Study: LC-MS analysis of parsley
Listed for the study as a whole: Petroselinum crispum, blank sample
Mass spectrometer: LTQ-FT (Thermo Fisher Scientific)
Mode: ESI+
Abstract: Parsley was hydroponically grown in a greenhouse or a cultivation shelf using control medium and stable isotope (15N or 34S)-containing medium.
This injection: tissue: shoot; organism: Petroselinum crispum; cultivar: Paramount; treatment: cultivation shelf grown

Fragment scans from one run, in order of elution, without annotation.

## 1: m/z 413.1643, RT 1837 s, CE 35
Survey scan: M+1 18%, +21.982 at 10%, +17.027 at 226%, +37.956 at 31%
> (250.949,35)
> (266.017,16)
> (279.284,14)
> (281.265,37)
> (297.170,13)
> (297.924,21)
> (300.999,18)
> (308.330,19)
> (311.025,15)
> (321.205,35)
> (325.220,41)
> (331.947,17)
> (338.841,26)
> (355.317,17)
> (367.243,59)
> (376.924,20)
> (380.156,18)
> (394.369,61)
> (395.244,100)
> (396.289,20)
> (398.115,26)
> (404.247,59)

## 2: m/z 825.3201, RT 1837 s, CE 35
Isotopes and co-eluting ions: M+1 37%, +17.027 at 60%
> (429.892,5)
> (468.311,5)
> (509.402,10)
> (517.303,17)
> (534.706,10)
> (560.509,36)
> (675.119,10)
> (676.224,6)
> (692.125,42)
> (692.947,3)
> (693.560,13)
> (751.984,4)
> (772.326,11)
> (790.135,100)
> (793.228,15)
> (806.312,6)
> (807.481,43)

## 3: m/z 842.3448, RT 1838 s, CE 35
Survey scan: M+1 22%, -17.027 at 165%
> (244.863,12)
> (311.312,12)
> (323.193,20)
> (458.045,16)
> (539.369,31)
> (577.178,22)
> (578.235,10)
> (587.417,33)
> (601.299,26)
> (619.273,28)
> (620.106,36)
> (638.457,12)
> (680.238,40)
> (688.642,66)
> (699.343,40)
> (709.363,20)
> (723.342,100)
> (751.800,15)
> (762.212,37)
> (803.330,10)
> (806.247,41)
> (812.425,35)

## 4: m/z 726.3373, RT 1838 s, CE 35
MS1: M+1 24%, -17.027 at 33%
> (298.303,8)
> (330.852,9)
> (368.168,45)
> (391.301,9)
> (412.376,19)
> (419.056,8)
> (467.449,8)
> (496.267,68)
> (504.045,56)
> (518.507,25)
> (529.506,13)
> (549.972,19)
> (576.163,23)
> (588.640,100)
> (590.629,14)
> (627.463,17)
> (633.042,22)
> (681.875,20)
> (684.474,23)
> (700.780,31)
> (707.259,31)
> (708.463,70)

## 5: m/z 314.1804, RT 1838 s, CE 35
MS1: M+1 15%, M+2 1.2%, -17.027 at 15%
> (118.102,4)
> (134.970,76)
> (136.062,100)
> (217.131,8)
> (219.149,4)
> (225.940,7)
> (228.223,4)
> (235.016,7)
> (254.133,5)
> (257.113,4)
> (267.240,4)
> (268.981,12)
> (271.121,25)
> (274.104,6)
> (280.093,4)
> (283.180,4)
> (284.152,7)
> (285.167,19)
> (287.147,32)
> (300.066,28)
> (301.335,15)
> (309.134,12)

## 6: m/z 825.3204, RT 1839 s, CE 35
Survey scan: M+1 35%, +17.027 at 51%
> (270.994,14)
> (349.397,21)
> (353.380,16)
> (377.307,40)
> (394.373,33)
> (413.219,16)
> (478.849,22)
> (524.564,29)
> (537.430,17)
> (560.370,32)
> (561.572,23)
> (567.114,34)
> (575.590,17)
> (579.185,29)
> (589.316,19)
> (603.322,15)
> (638.569,53)
> (663.207,31)
> (692.418,100)
> (693.602,37)
> (807.615,19)
> (810.632,77)

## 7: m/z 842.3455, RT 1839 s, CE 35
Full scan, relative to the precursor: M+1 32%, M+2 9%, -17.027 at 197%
> (245.261,25)
> (295.929,20)
> (410.332,23)
> (445.078,20)
> (463.236,21)
> (553.272,26)
> (556.952,39)
> (577.439,58)
> (584.253,22)
> (619.278,100)
> (620.369,22)
> (638.204,22)
> (644.549,25)
> (660.595,54)
> (669.225,42)
> (695.426,21)
> (709.853,78)
> (713.526,19)
> (751.556,29)
> (791.496,22)
> (799.437,47)
> (824.497,34)

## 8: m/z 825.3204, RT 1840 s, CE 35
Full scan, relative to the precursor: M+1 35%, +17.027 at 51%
> (283.913,21)
> (349.144,11)
> (349.925,94)
> (377.269,18)
> (380.412,54)
> (413.306,21)
> (581.249,38)
> (622.108,44)
> (633.795,14)
> (685.086,39)
> (693.447,100)
> (694.319,24)
> (727.496,18)
> (735.711,18)
> (755.004,41)
> (759.331,57)
> (765.884,12)
> (772.270,31)
> (781.547,79)
> (797.373,61)
> (801.226,40)
> (808.184,68)

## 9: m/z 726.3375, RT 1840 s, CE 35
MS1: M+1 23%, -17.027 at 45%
> (374.690,31)
> (402.656,14)
> (403.977,39)
> (474.230,27)
> (488.359,58)
> (564.241,70)
> (593.765,31)
> (597.375,40)
> (636.627,100)
> (651.459,56)
> (654.835,16)
> (658.051,41)
> (684.689,60)
> (686.975,69)
> (697.798,92)
> (707.372,57)
> (708.260,85)

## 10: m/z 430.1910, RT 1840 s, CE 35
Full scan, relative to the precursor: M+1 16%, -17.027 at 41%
> (145.059,2)
> (163.094,5)
> (164.088,2)
> (236.881,5)
> (254.057,2)
> (302.854,4)
> (304.183,1)
> (320.215,9)
> (320.997,48)
> (322.000,9)
> (338.850,100)
> (339.927,20)
> (356.243,2)
> (384.320,1)
> (385.131,3)
> (394.484,3)
> (412.232,6)
> (412.910,9)
> (413.769,2)

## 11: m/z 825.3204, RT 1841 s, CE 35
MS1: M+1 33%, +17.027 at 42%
> (386.203,16)
> (403.114,9)
> (496.171,10)
> (511.230,18)
> (535.370,15)
> (552.494,8)
> (561.541,8)
> (572.896,18)
> (628.319,27)
> (641.171,14)
> (663.685,32)
> (679.552,15)
> (691.598,23)
> (693.040,14)
> (694.341,10)
> (721.168,10)
> (738.023,8)
> (771.786,10)
> (790.449,100)
> (807.185,11)
> (808.295,10)
> (809.400,7)

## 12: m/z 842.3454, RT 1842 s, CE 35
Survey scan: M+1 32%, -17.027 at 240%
> (384.422,30)
> (413.170,13)
> (467.237,49)
> (662.131,13)
> (681.035,21)
> (714.123,69)
> (748.404,31)
> (751.717,34)
> (756.469,35)
> (768.463,30)
> (789.381,12)
> (793.609,45)
> (798.556,66)
> (808.966,97)
> (824.266,66)
> (825.549,22)
> (834.115,100)

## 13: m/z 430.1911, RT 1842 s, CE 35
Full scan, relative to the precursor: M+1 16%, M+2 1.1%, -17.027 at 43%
> (145.013,2)
> (162.924,5)
> (163.966,1)
> (302.257,2)
> (303.012,3)
> (320.172,8)
> (320.909,49)
> (321.995,11)
> (338.816,100)
> (339.958,17)
> (356.272,2)
> (385.121,2)
> (394.769,2)
> (412.932,15)

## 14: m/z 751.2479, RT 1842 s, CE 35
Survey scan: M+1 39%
> (210.988,8)
> (239.101,8)
> (275.048,11)
> (310.751,6)
> (349.084,6)
> (413.146,19)
> (441.397,12)
> (461.317,15)
> (503.415,49)
> (531.451,14)
> (538.272,11)
> (539.278,11)
> (552.946,100)
> (574.534,15)
> (616.704,15)
> (635.497,40)
> (652.693,17)
> (685.537,25)
> (698.494,27)
> (706.946,13)
> (741.281,30)
> (742.622,16)

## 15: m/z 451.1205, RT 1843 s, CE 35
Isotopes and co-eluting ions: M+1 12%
> (144.979,15)
> (162.939,20)
> (217.156,12)
> (235.011,13)
> (270.119,7)
> (274.079,9)
> (275.055,95)
> (289.115,9)
> (294.817,6)
> (300.923,11)
> (302.830,5)
> (319.205,52)
> (320.191,16)
> (320.896,100)
> (321.894,11)
> (338.341,13)
> (338.949,70)
> (356.214,52)
> (357.230,8)
> (366.913,6)
> (432.280,13)
> (433.242,20)

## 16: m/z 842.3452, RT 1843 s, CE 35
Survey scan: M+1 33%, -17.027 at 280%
> (310.053,19)
> (335.065,56)
> (373.168,31)
> (392.730,30)
> (431.127,18)
> (470.482,33)
> (482.201,6)
> (528.786,5)
> (620.100,28)
> (644.936,62)
> (663.538,30)
> (667.501,18)
> (687.217,27)
> (704.388,8)
> (710.387,10)
> (714.546,30)
> (721.491,100)
> (768.579,55)
> (789.292,44)
> (824.799,72)
> (825.508,78)

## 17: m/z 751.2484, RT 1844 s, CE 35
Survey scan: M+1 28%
> (329.107,15)
> (336.069,17)
> (426.349,22)
> (451.490,15)
> (504.148,16)
> (510.739,16)
> (515.395,11)
> (588.656,30)
> (594.452,14)
> (603.361,14)
> (607.314,31)
> (661.469,22)
> (666.689,20)
> (669.509,100)
> (716.492,9)
> (725.770,27)
> (726.521,11)
> (727.558,11)
> (733.573,17)
> (734.654,15)

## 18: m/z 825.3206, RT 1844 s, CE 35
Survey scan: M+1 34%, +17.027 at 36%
> (274.978,4)
> (315.933,3)
> (342.266,3)
> (351.054,100)
> (378.370,3)
> (521.188,4)
> (525.760,6)
> (544.728,5)
> (610.427,3)
> (612.290,4)
> (621.067,10)
> (633.700,4)
> (637.386,3)
> (670.371,15)
> (711.938,3)
> (737.320,5)
> (747.076,7)
> (760.446,6)
> (774.581,17)
> (776.934,7)
> (783.122,15)
> (810.663,23)

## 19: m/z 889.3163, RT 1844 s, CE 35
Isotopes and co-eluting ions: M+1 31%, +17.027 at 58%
> (271.326,26)
> (433.229,100)
> (478.374,24)
> (523.414,47)
> (570.153,23)
> (577.300,38)
> (587.372,19)
> (595.187,53)
> (645.161,16)
> (682.331,60)
> (703.166,45)
> (713.173,40)
> (721.110,20)
> (727.195,55)
> (774.645,16)
> (810.740,12)
> (819.083,32)
> (822.743,22)
> (823.405,12)
> (828.370,15)
> (829.531,19)
> (845.573,25)

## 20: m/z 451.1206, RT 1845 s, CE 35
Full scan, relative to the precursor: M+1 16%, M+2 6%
> (144.978,11)
> (162.924,19)
> (217.125,7)
> (235.052,10)
> (270.105,10)
> (275.117,100)
> (300.945,7)
> (302.909,6)
> (317.100,6)
> (319.189,70)
> (320.280,17)
> (320.918,80)
> (321.984,15)
> (338.873,57)
> (339.911,8)
> (356.191,36)
> (357.184,7)
> (361.264,6)
> (362.075,6)
> (403.270,6)
> (432.334,23)
> (433.234,7)

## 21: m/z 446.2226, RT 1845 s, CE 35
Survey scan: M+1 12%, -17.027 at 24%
> (135.056,100)
> (260.154,3)
> (264.973,1)
> (266.027,1)
> (266.827,15)
> (299.333,1)
> (313.378,2)
> (339.046,1)
> (408.038,1)
> (423.450,1)
> (428.208,8)
> (428.896,7)

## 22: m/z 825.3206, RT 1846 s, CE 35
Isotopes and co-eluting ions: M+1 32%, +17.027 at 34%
> (351.215,100)
> (395.325,4)
> (429.355,7)
> (497.544,2)
> (517.583,5)
> (561.579,4)
> (577.331,15)
> (587.303,9)
> (637.092,8)
> (639.654,6)
> (670.082,5)
> (680.330,2)
> (681.489,3)
> (694.353,33)
> (695.286,4)
> (721.370,6)
> (731.092,12)
> (736.230,12)
> (745.689,9)
> (752.654,5)
> (756.860,3)
> (782.925,11)

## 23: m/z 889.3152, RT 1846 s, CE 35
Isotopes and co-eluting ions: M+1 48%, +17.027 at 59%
> (271.230,70)
> (425.199,15)
> (432.979,100)
> (435.436,11)
> (523.196,25)
> (537.049,11)
> (547.436,17)
> (550.153,15)
> (595.161,75)
> (668.322,32)
> (672.423,15)
> (719.159,11)
> (720.908,32)
> (727.181,73)
> (742.305,21)
> (757.071,39)
> (757.774,15)
> (769.214,21)
> (807.981,98)
> (843.079,44)
> (870.246,29)
> (871.311,47)

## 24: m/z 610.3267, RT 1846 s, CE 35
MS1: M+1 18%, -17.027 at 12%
> (298.209,7)
> (307.059,19)
> (355.045,8)
> (356.730,12)
> (360.190,31)
> (390.268,9)
> (412.167,8)
> (425.054,13)
> (433.698,12)
> (435.018,24)
> (462.050,9)
> (463.234,13)
> (478.139,100)
> (481.254,8)
> (488.879,8)
> (502.183,13)
> (511.242,36)
> (517.919,13)
> (520.608,19)
> (591.653,55)
> (600.725,13)
> (601.710,12)

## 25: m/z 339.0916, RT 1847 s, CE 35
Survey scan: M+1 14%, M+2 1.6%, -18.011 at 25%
> (135.153,15)
> (159.049,6)
> (163.084,5)
> (165.073,7)
> (178.068,10)
> (196.031,14)
> (206.997,7)
> (236.109,11)
> (241.099,9)
> (278.089,6)
> (286.323,7)
> (294.024,9)
> (296.270,21)
> (298.174,8)
> (303.201,8)
> (304.068,11)
> (311.194,8)
> (312.242,24)
> (321.310,79)
> (322.155,100)
> (323.241,27)
> (330.983,32)

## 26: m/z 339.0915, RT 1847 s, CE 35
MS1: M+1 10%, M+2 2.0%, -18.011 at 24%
> (126.897,2)
> (144.986,8)
> (158.982,8)
> (162.895,26)
> (176.848,6)
> (234.260,1)
> (243.091,2)
> (251.273,3)
> (284.837,2)
> (293.001,1)
> (297.972,1)
> (302.301,4)
> (303.062,7)
> (311.002,2)
> (320.089,10)
> (320.912,100)

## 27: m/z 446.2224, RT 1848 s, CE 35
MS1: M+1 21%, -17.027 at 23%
> (135.075,100)
> (260.232,4)
> (266.777,14)
> (294.844,4)
> (295.958,12)
> (296.747,41)
> (314.043,2)
> (316.910,1)
> (427.722,3)
> (429.279,2)

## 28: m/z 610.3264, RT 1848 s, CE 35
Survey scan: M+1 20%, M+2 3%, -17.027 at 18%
> (209.115,12)
> (314.795,23)
> (360.116,48)
> (388.375,11)
> (414.111,11)
> (428.159,11)
> (434.076,91)
> (460.428,12)
> (465.300,14)
> (466.299,22)
> (476.190,22)
> (478.375,100)
> (481.286,12)
> (509.338,18)
> (511.685,14)
> (520.203,12)
> (537.399,19)
> (561.150,15)
> (574.094,18)
> (590.632,17)
> (591.790,27)
> (592.477,23)

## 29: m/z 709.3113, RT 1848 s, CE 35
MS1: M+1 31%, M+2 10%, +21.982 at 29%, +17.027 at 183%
> (261.273,16)
> (285.188,17)
> (404.434,14)
> (413.181,29)
> (446.132,15)
> (453.207,61)
> (472.413,22)
> (502.799,53)
> (511.412,22)
> (529.313,48)
> (547.012,14)
> (566.165,41)
> (576.874,24)
> (579.395,17)
> (602.375,88)
> (604.551,38)
> (621.036,32)
> (671.798,45)
> (677.850,35)
> (680.658,15)
> (690.663,60)
> (691.331,100)

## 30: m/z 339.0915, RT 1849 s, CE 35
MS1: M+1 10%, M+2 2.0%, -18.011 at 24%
> (134.923,40)
> (160.018,6)
> (163.005,9)
> (180.905,9)
> (190.135,6)
> (192.956,7)
> (194.083,6)
> (207.143,7)
> (257.965,9)
> (260.742,7)
> (293.173,6)
> (294.326,9)
> (296.179,9)
> (303.209,9)
> (303.846,11)
> (312.232,25)
> (319.197,9)
> (321.311,72)
> (322.174,100)
> (323.247,8)
> (325.196,15)
> (329.801,13)

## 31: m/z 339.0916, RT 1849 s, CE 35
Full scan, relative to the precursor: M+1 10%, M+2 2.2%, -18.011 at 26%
> (144.933,9)
> (159.062,7)
> (163.033,25)
> (177.164,4)
> (204.994,2)
> (227.066,1)
> (235.040,2)
> (257.961,2)
> (261.206,1)
> (267.064,2)
> (268.248,1)
> (284.992,4)
> (292.913,5)
> (295.121,1)
> (298.228,1)
> (302.807,11)
> (311.223,3)
> (312.059,2)
> (315.386,3)
> (319.311,3)
> (321.045,100)
> (330.117,4)

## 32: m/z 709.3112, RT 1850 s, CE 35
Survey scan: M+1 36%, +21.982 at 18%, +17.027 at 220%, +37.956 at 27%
> (357.123,26)
> (411.332,29)
> (412.992,22)
> (455.428,17)
> (456.557,50)
> (465.225,64)
> (470.935,14)
> (509.139,17)
> (517.361,27)
> (546.083,61)
> (561.632,36)
> (571.714,39)
> (600.983,21)
> (609.421,39)
> (617.740,91)
> (627.767,84)
> (642.660,29)
> (647.338,31)
> (655.322,58)
> (665.334,82)
> (673.155,25)
> (691.473,100)

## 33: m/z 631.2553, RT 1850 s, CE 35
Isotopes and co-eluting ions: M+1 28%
> (274.254,26)
> (335.302,28)
> (337.347,20)
> (394.201,31)
> (414.254,19)
> (416.332,23)
> (424.918,17)
> (437.270,27)
> (440.060,19)
> (454.169,37)
> (455.116,75)
> (483.128,29)
> (498.457,55)
> (539.488,27)
> (550.240,53)
> (565.525,24)
> (578.832,40)
> (582.274,33)
> (586.396,28)
> (594.652,28)
> (612.458,69)
> (613.225,100)

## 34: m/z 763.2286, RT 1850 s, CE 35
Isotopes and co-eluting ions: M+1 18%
> (351.069,100)
> (534.517,1)

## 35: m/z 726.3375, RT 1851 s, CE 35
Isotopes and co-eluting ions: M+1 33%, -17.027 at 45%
> (271.231,91)
> (302.215,39)
> (351.151,13)
> (373.852,17)
> (380.270,13)
> (433.448,100)
> (467.122,31)
> (484.398,17)
> (505.036,17)
> (514.563,11)
> (540.345,9)
> (545.212,14)
> (546.930,18)
> (551.253,7)
> (557.457,13)
> (613.498,13)
> (673.253,8)
> (677.746,12)
> (683.293,15)
> (691.168,23)
> (703.758,7)
> (709.180,90)

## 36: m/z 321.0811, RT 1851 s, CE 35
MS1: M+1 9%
> (126.990,5)
> (145.004,9)
> (157.062,33)
> (158.028,31)
> (158.901,6)
> (162.861,24)
> (176.962,57)
> (187.980,7)
> (189.021,5)
> (204.823,5)
> (219.061,84)
> (231.025,13)
> (249.188,4)
> (257.219,5)
> (260.991,6)
> (275.193,12)
> (277.266,5)
> (285.008,9)
> (291.240,6)
> (293.190,7)
> (303.145,100)
> (311.784,7)

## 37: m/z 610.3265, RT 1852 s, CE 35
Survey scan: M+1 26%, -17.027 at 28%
> (334.986,13)
> (351.184,16)
> (361.120,23)
> (390.190,12)
> (404.773,33)
> (431.348,11)
> (435.202,29)
> (449.174,31)
> (467.273,31)
> (478.423,26)
> (479.480,17)
> (501.394,11)
> (519.289,9)
> (550.967,9)
> (567.176,9)
> (575.243,14)
> (580.861,16)
> (584.542,30)
> (593.199,100)
> (602.032,24)
> (602.679,16)
> (604.525,20)

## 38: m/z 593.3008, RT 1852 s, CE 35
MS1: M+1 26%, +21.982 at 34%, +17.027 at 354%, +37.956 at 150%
> (336.355,20)
> (344.321,18)
> (345.261,18)
> (351.284,21)
> (355.049,16)
> (360.439,11)
> (373.131,17)
> (390.454,12)
> (417.280,22)
> (427.490,12)
> (430.253,15)
> (431.489,28)
> (486.980,10)
> (500.187,22)
> (512.488,69)
> (526.979,16)
> (560.198,25)
> (562.119,22)
> (563.608,46)
> (575.286,100)
> (576.610,31)
> (582.080,29)

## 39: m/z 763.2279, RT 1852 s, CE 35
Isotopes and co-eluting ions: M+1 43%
> (351.150,100)

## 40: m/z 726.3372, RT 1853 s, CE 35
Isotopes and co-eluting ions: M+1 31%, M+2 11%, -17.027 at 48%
> (234.140,23)
> (351.229,16)
> (388.093,12)
> (433.090,46)
> (457.662,42)
> (475.161,29)
> (493.000,26)
> (543.238,16)
> (549.448,21)
> (551.341,48)
> (556.179,34)
> (565.113,36)
> (579.087,11)
> (588.459,34)
> (595.089,100)
> (608.462,35)
> (609.171,23)
> (617.820,51)
> (625.730,27)
> (642.522,14)
> (666.064,68)
> (709.559,35)

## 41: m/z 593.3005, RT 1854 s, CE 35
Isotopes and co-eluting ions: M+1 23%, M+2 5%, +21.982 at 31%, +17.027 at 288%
> (298.940,18)
> (313.283,23)
> (334.911,42)
> (351.261,32)
> (355.930,17)
> (386.909,74)
> (409.119,66)
> (416.215,23)
> (417.088,26)
> (427.210,40)
> (431.314,38)
> (445.391,25)
> (464.188,36)
> (503.294,39)
> (508.258,52)
> (512.373,100)
> (555.949,17)
> (563.459,95)
> (565.561,24)
> (567.021,28)
> (575.265,61)
> (576.310,46)

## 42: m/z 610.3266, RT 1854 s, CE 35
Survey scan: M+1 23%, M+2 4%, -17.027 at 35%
> (315.107,11)
> (346.399,11)
> (350.969,24)
> (364.892,10)
> (404.146,22)
> (430.444,12)
> (449.260,45)
> (463.287,15)
> (470.269,12)
> (477.187,14)
> (478.305,35)
> (479.573,26)
> (520.412,12)
> (530.591,20)
> (536.524,11)
> (551.338,21)
> (556.028,18)
> (567.309,19)
> (568.310,30)
> (586.325,18)
> (593.276,100)
> (602.972,25)

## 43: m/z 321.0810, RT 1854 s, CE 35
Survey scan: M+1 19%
> (133.036,11)
> (144.959,12)
> (157.051,32)
> (158.003,45)
> (159.055,21)
> (162.994,23)
> (177.107,100)
> (187.146,7)
> (214.241,7)
> (217.145,6)
> (219.093,92)
> (229.150,6)
> (231.020,18)
> (239.744,10)
> (243.202,15)
> (273.154,8)
> (275.075,9)
> (277.058,19)
> (283.336,7)
> (284.880,10)
> (303.006,98)
> (306.907,9)

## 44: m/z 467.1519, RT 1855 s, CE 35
> (269.122,12)
> (291.173,14)
> (305.173,28)
> (310.265,18)
> (319.184,15)
> (320.168,42)
> (329.008,12)
> (335.215,80)
> (351.113,21)
> (362.282,14)
> (363.144,36)
> (370.050,13)
> (380.778,15)
> (381.414,12)
> (406.944,15)
> (421.228,19)
> (430.490,24)
> (431.398,16)
> (448.358,35)
> (449.149,100)
> (457.442,22)
> (458.293,15)

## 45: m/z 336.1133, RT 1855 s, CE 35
> (115.896,2)
> (155.969,2)
> (173.057,6)
> (173.926,5)
> (201.046,3)
> (233.262,5)
> (245.127,4)
> (247.076,6)
> (271.256,4)
> (274.955,6)
> (287.082,4)
> (290.179,6)
> (291.221,3)
> (299.247,7)
> (300.199,15)
> (307.102,4)
> (313.379,3)
> (317.169,100)
> (318.134,94)
> (318.930,2)
> (326.914,3)
> (330.106,4)

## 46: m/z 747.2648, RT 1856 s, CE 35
> (335.139,100)
> (420.964,1)
> (452.343,1)
> (462.125,2)
> (475.039,2)
> (477.986,3)
> (492.993,2)
> (511.176,4)
> (613.258,1)
> (617.347,1)
> (671.267,1)
> (711.101,4)
> (716.682,1)
> (729.321,12)

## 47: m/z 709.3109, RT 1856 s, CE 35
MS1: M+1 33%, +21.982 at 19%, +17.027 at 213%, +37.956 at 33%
> (279.914,18)
> (349.369,7)
> (353.436,12)
> (375.996,4)
> (412.461,11)
> (426.023,4)
> (530.335,5)
> (534.218,9)
> (548.335,40)
> (551.529,14)
> (567.065,6)
> (569.016,5)
> (572.303,11)
> (577.073,12)
> (610.436,14)
> (613.540,5)
> (628.909,20)
> (663.880,32)
> (668.575,37)
> (674.389,26)
> (692.145,100)
> (701.266,23)

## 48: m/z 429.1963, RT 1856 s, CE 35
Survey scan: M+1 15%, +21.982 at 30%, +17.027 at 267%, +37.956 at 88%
> (132.048,93)
> (133.137,23)
> (135.024,74)
> (136.046,15)
> (216.184,13)
> (231.021,21)
> (233.246,11)
> (249.240,11)
> (258.095,15)
> (267.153,16)
> (271.059,12)
> (308.035,11)
> (342.276,26)
> (355.233,18)
> (370.224,18)
> (383.035,23)
> (385.270,17)
> (393.469,16)
> (401.177,10)
> (410.468,37)
> (411.421,100)
> (419.932,49)

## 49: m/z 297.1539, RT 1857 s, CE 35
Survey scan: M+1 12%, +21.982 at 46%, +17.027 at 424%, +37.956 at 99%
> (136.105,67)
> (142.105,12)
> (166.114,16)
> (176.856,10)
> (224.211,35)
> (238.250,23)
> (252.011,11)
> (253.963,14)
> (256.066,15)
> (256.832,13)
> (262.084,14)
> (266.177,14)
> (268.150,14)
> (270.167,29)
> (271.881,10)
> (279.116,37)
> (280.055,100)
> (281.164,14)
> (282.085,10)
> (283.975,14)
> (286.305,19)
> (289.101,22)

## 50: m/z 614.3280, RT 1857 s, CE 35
> (241.087,16)
> (311.306,20)
> (398.864,18)
> (430.327,23)
> (446.359,19)
> (453.699,38)
> (457.112,15)
> (493.415,38)
> (497.184,55)
> (500.443,16)
> (520.251,35)
> (520.871,20)
> (564.978,50)
> (567.166,29)
> (568.519,20)
> (573.002,23)
> (583.968,32)
> (587.391,93)
> (595.766,41)
> (596.390,100)
> (597.216,18)
> (604.864,33)

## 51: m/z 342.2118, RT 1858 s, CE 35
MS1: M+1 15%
> (117.055,3)
> (134.979,100)
> (307.089,1)
> (324.277,2)

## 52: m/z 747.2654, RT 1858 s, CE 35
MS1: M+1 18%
> (233.174,2)
> (247.131,1)
> (275.094,2)
> (335.141,100)
> (357.189,1)
> (361.120,1)
> (363.246,6)
> (432.250,1)
> (451.198,3)
> (467.090,2)
> (511.159,6)
> (532.355,2)
> (558.338,1)
> (594.422,2)
> (599.488,1)
> (646.494,3)
> (673.376,4)
> (682.016,2)
> (710.684,2)
> (716.887,2)
> (721.287,3)
> (729.420,10)

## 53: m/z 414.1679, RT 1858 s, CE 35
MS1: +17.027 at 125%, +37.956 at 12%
> (134.974,50)
> (166.060,18)
> (229.232,13)
> (233.061,12)
> (234.140,11)
> (273.183,11)
> (278.068,9)
> (280.895,12)
> (295.070,19)
> (321.105,11)
> (324.302,10)
> (339.149,14)
> (339.861,7)
> (368.155,16)
> (370.362,52)
> (373.304,32)
> (379.150,31)
> (384.005,14)
> (395.125,34)
> (396.196,100)
> (404.409,44)
> (405.277,36)

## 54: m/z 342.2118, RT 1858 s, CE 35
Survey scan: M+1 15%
> (117.113,2)
> (135.006,100)
> (136.072,12)
> (296.336,1)
> (324.390,4)
> (325.190,2)

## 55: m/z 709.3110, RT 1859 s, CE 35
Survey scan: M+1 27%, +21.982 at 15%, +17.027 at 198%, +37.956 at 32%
> (217.062,40)
> (250.861,16)
> (308.136,30)
> (326.146,11)
> (361.262,15)
> (364.333,13)
> (385.457,12)
> (423.190,21)
> (486.384,24)
> (502.116,29)
> (508.403,18)
> (536.977,11)
> (542.374,30)
> (548.053,12)
> (563.276,19)
> (586.893,19)
> (650.740,23)
> (674.331,42)
> (691.330,16)
> (692.243,100)
> (698.016,27)
> (700.428,49)

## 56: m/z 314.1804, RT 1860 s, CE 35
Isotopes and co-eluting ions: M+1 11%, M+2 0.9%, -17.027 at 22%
> (117.026,2)
> (134.996,100)
> (295.520,3)
> (296.577,31)

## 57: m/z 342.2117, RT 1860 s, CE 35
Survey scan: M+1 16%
> (117.093,2)
> (135.008,100)
> (324.286,2)

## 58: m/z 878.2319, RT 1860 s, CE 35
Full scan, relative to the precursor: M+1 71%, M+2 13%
> (275.940,14)
> (302.050,5)
> (374.115,6)
> (375.958,5)
> (378.150,19)
> (385.924,6)
> (391.948,24)
> (452.147,41)
> (466.049,20)
> (525.236,11)
> (526.156,100)
> (553.991,16)
> (567.742,14)
> (580.268,7)
> (627.501,8)
> (628.175,32)
> (641.967,11)
> (701.799,61)
> (703.057,12)
> (730.092,41)
> (746.598,5)
> (804.075,8)

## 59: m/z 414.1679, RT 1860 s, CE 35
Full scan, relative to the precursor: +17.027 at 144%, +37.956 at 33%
> (134.957,100)
> (163.053,21)
> (166.141,36)
> (220.096,20)
> (252.217,21)
> (255.117,21)
> (310.351,20)
> (336.811,20)
> (338.054,32)
> (355.201,21)
> (356.909,22)
> (360.267,20)
> (360.937,20)
> (366.309,27)
> (368.231,27)
> (379.285,42)
> (385.809,37)
> (394.741,59)
> (395.731,68)
> (396.400,84)
> (397.245,42)
> (405.500,22)

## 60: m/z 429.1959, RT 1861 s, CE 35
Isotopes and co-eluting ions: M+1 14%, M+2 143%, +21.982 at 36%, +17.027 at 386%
> (132.011,31)
> (134.991,71)
> (148.994,12)
> (163.125,11)
> (181.122,11)
> (264.237,14)
> (265.327,15)
> (266.273,16)
> (267.130,19)
> (281.105,23)
> (286.010,10)
> (308.312,10)
> (341.187,26)
> (352.236,14)
> (358.665,21)
> (384.333,22)
> (385.409,25)
> (388.374,12)
> (391.721,17)
> (399.164,11)
> (410.105,34)
> (411.262,100)

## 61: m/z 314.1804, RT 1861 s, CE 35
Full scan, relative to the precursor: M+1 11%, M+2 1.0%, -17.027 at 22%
> (117.097,2)
> (134.970,100)
> (295.056,2)

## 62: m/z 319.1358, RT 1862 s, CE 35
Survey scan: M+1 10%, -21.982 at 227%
> (157.053,100)
> (185.134,5)
> (186.125,2)
> (199.029,1)
> (217.008,2)
> (229.153,3)
> (231.026,1)
> (236.915,1)
> (254.985,1)
> (273.154,2)
> (275.294,1)
> (283.219,2)
> (289.123,2)
> (291.130,3)
> (301.086,15)

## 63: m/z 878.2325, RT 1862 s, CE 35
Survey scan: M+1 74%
> (276.103,4)
> (378.062,11)
> (391.999,7)
> (451.549,3)
> (452.199,32)
> (465.415,3)
> (466.115,14)
> (467.164,4)
> (525.444,7)
> (526.081,100)
> (540.038,3)
> (553.986,16)
> (568.056,12)
> (623.982,3)
> (628.078,26)
> (641.965,10)
> (701.349,8)
> (702.071,32)
> (703.081,8)
> (730.067,20)
> (803.081,4)
> (804.015,7)
